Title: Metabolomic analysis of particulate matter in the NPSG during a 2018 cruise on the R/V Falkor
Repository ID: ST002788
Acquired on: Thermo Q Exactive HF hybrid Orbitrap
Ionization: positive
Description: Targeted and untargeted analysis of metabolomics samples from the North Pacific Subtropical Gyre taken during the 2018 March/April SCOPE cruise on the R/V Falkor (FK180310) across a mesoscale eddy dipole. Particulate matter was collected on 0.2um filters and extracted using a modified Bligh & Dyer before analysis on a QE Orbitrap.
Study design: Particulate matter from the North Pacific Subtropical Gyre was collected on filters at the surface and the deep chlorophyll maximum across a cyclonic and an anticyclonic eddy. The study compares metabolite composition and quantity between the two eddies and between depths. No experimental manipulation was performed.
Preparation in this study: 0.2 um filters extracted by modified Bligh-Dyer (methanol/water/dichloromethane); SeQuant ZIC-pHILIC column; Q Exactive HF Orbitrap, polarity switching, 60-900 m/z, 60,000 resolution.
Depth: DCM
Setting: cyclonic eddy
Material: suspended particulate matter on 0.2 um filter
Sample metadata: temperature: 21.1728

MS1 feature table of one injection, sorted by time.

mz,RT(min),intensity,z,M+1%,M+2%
123.092,0.16,1.2e5,-,-,-
70.066,0.18,2.3e5,-,-,-
104.009,0.18,2.0e5,-,-,-
142.939,0.18,1.1e5,-,-,-
167.143,0.18,7.5e4,-,-,-
311.147,0.19,2.7e5,-,-,-
204.913,0.19,2.5e5,-,-,-
297.131,0.19,1.7e5,-,-,-
339.142,0.19,1.0e5,-,-,-
102.092,0.21,2.7e5,-,-,-
341.157,0.21,2.3e5,-,-,-
285.131,0.21,1.7e5,-,-,-
268.894,0.21,1.5e5,-,-,-
157.170,0.21,1.1e5,-,-,-
381.188,0.21,1.1e5,-,-,-
87.056,0.21,9.8e4,-,-,-
162.929,0.21,9.3e4,-,-,-
383.168,0.21,7.0e4,-,-,-
252.917,0.22,1.7e5,-,-,-
106.972,0.22,1.6e5,-,-,-
188.942,0.22,1.5e5,-,-,-
202.922,0.25,1.9e5,-,-,-
294.906,0.25,1.1e5,-,-,-
309.168,0.25,8.8e4,-,-,-
117.103,0.25,7.0e4,-,-,-
108.081,0.27,1.5e5,-,-,-
334.944,0.27,1.1e5,-,-,-
136.076,0.28,2.5e5,-,-,-
138.055,0.28,7.7e4,-,-,-
216.123,0.28,5.6e4,-,-,-
149.082,0.31,6.4e4,-,-,-
308.886,0.31,6.3e4,-,-,-
260.186,0.31,5.2e4,-,-,-
313.996,0.33,2.5e5,-,-,-
150.091,0.33,1.6e5,-,-,-
185.154,0.33,8.4e4,-,-,-
167.118,0.33,6.7e4,-,-,-
400.916,0.33,6.4e4,-,-,-
337.162,0.33,5.9e4,-,-,-
294.952,0.34,2.2e5,-,-,-
